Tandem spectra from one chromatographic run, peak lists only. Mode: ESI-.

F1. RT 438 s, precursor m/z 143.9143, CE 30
m/z 74.023 <31> 99.044 <21> 99.924 <1000> 100.075 <44> 100.925 <93> 101.059 <24> 102.054 <22> 143.914 <172>

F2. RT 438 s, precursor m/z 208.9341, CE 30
m/z 58.574 <390> 59.012 <1000> 65.166 <443> 93.773 <494> 130.349 <487> 138.498 <484> 178.012 <527>

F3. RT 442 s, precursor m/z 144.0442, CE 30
m/z 74.023 <28> 83.049 <33> 99.924 <1000> 100.075 <42> 100.924 <109> 101.059 <38> 102.055 <21> 115.919 <27> 144.044 <352>

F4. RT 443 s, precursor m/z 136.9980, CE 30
m/z 92.049 <35> 93.033 <1000> 94.028 <90> 94.036 <42> 99.924 <49> 109.003 <185>

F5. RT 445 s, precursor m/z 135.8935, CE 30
m/z 65.013 <50> 80.963 <61> 92.024 <1000> 92.049 <88> 93.027 <98> 93.033 <452> 99.924 <82> 108.044 <59> 109.003 <87> 135.893 <475>

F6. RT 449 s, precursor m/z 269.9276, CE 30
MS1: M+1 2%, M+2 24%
m/z 61.987 <1000>

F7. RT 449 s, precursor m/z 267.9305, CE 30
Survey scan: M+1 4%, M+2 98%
m/z 61.987 <1000>

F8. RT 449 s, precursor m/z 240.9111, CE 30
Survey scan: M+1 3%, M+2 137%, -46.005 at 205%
m/z 74.023 <73> 80.095 <76> 87.018 <1000> 95.000 <745> 95.005 <94> 104.078 <81> 162.053 <93> 235.881 <79>

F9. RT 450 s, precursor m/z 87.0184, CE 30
m/z 54.066 <75> 59.012 <174> 87.018 <1000>

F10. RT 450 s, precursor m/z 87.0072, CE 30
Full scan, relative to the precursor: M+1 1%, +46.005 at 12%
m/z 59.012 <83> 59.984 <23> 78.937 <29> 87.007 <1000>

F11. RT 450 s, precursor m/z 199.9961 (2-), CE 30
m/z 57.642 <23> 58.306 <28> 79.956 <1000> 88.039 <23> 121.028 <161> 155.107 <32> 156.102 <178> 160.017 <898> 160.518 <53> 161.015 <37> 183.003 <40> 199.996 <992> 251.006 <27> 320.037 <215>

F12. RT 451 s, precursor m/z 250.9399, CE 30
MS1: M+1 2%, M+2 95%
m/z 75.876 <116> 87.019 <1000> 90.406 <113> 92.673 <197> 93.308 <107> 93.648 <108> 94.943 <115> 95.403 <99> 95.661 <107> 96.311 <116> 99.448 <117> 118.435 <128> 153.262 <124> 195.640 <129>

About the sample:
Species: Mus musculus
MS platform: Thermo Q Exactive Orbitrap
Sample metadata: material: kidney; method: negative mode; time: day 21 after surgery; treatment: unilateral ischemia-reperfusion (UIR); strain: C57BL/6
Project: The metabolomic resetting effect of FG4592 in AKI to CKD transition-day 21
